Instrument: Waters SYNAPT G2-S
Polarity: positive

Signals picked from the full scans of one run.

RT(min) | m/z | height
0.14 | 117.0698 | 3.7e2
0.16 | 233.0732 | 4.5e2
0.16 | 140.9515 | 3.4e2
0.16 | 177.9482 | 3.0e2
0.17 | 420.8858 | 2.9e2
0.17 | 393.1923 | 2.8e2
0.17 | 275.1632 | 2.5e2
0.17 | 182.9609 | 2.4e2
0.17 | 97.9690 | 2.4e2
0.21 | 172.0946 | 3.3e2
0.21 | 282.2217 | 3.2e2
0.21 | 352.8965 | 3.0e2
0.21 | 132.9765 | 2.4e2
0.21 | 140.1181 | 2.0e2
0.23 | 190.9539 | 3.5e2
0.23 | 633.3402 | 3.0e2
0.23 | 222.1141 | 2.6e2
0.24 | 319.0850 | 3.6e2
0.26 | 250.1584 | 5.7e2
0.26 | 176.0132 | 3.3e2
0.26 | 386.1824 | 3.2e2
0.26 | 143.9976 | 3.1e2
0.26 | 128.0194 | 3.0e2
0.26 | 218.9205 | 2.8e2
0.26 | 114.0910 | 2.6e2
0.26 | 475.2519 | 2.4e2
0.26 | 192.1254 | 2.3e2
0.26 | 332.2658 | 2.2e2
0.28 | 406.7178 | 3.2e2
0.28 | 177.1134 | 3.1e2
0.28 | 519.2817 | 2.6e2
0.36 | 128.9506 | 4.1e3
0.36 | 365.8683 | 2.8e3
0.36 | 384.0867 | 2.2e3
0.36 | 365.7662 | 2.0e3
0.36 | 365.9306 | 1.9e3
0.36 | 365.4578 | 1.8e3
0.36 | 365.9083 | 1.5e3
0.36 | 146.9612 | 1.4e3
0.36 | 365.5098 | 1.4e3
0.36 | 172.9559 | 1.3e3
0.36 | 90.9031 | 1.2e3
0.36 | 365.2827 | 1.1e3
0.38 | 281.0917 | 3.5e4
0.38 | 113.9635 | 2.1e4
0.38 | 305.0893 | 1.7e4
0.38 | 131.9741 | 1.4e4
0.38 | 297.0866 | 1.2e4
0.38 | 285.1220 | 9.5e3
0.38 | 131.9296 | 7.1e3
0.38 | 295.0708 | 6.9e3
0.38 | 393.1358 | 6.7e3
0.38 | 353.1100 | 5.6e3
0.38 | 352.1928 | 5.5e3
0.38 | 343.7102 | 5.2e3
0.38 | 149.9402 | 5.0e3
0.38 | 355.0370 | 4.4e3
0.38 | 357.1074 | 4.1e3
0.38 | 343.8670 | 4.0e3
0.38 | 343.7280 | 4.0e3
0.38 | 224.0700 | 4.0e3
0.38 | 343.4215 | 3.7e3
0.38 | 343.7807 | 3.6e3
0.38 | 397.0479 | 3.5e3
0.38 | 343.6471 | 3.5e3
0.38 | 393.2193 | 3.4e3
0.38 | 72.9369 | 3.4e3
0.38 | 305.0529 | 3.4e3
0.38 | 343.7938 | 3.2e3
0.38 | 427.0812 | 3.2e3
0.38 | 139.9876 | 3.0e3
0.38 | 343.8351 | 3.0e3
0.38 | 301.6833 | 2.6e3
0.38 | 423.0378 | 2.5e3
0.38 | 365.7983 | 2.5e3
0.38 | 116.9718 | 2.4e3
0.38 | 365.7731 | 2.4e3
0.38 | 353.1942 | 2.2e3
0.38 | 577.1744 | 2.1e3
0.38 | 365.5593 | 2.1e3
0.38 | 427.1615 | 2.1e3
0.38 | 141.9585 | 2.0e3
0.38 | 245.0919 | 1.9e3
0.38 | 275.0576 | 1.8e3
0.38 | 246.8625 | 1.8e3
0.38 | 343.4786 | 1.8e3
0.38 | 365.7094 | 1.8e3
0.38 | 130.1224 | 1.7e3
0.38 | 403.1297 | 1.7e3
0.38 | 497.2059 | 1.7e3
0.38 | 343.4468 | 1.7e3
0.38 | 209.1158 | 1.6e3
0.38 | 154.9899 | 1.5e3
0.38 | 155.9744 | 1.5e3
0.38 | 477.1660 | 1.5e3
0.38 | 273.0872 | 1.5e3
0.38 | 139.9239 | 1.5e3
0.38 | 325.1991 | 1.5e3
0.38 | 118.0650 | 1.5e3
0.38 | 192.0655 | 1.4e3
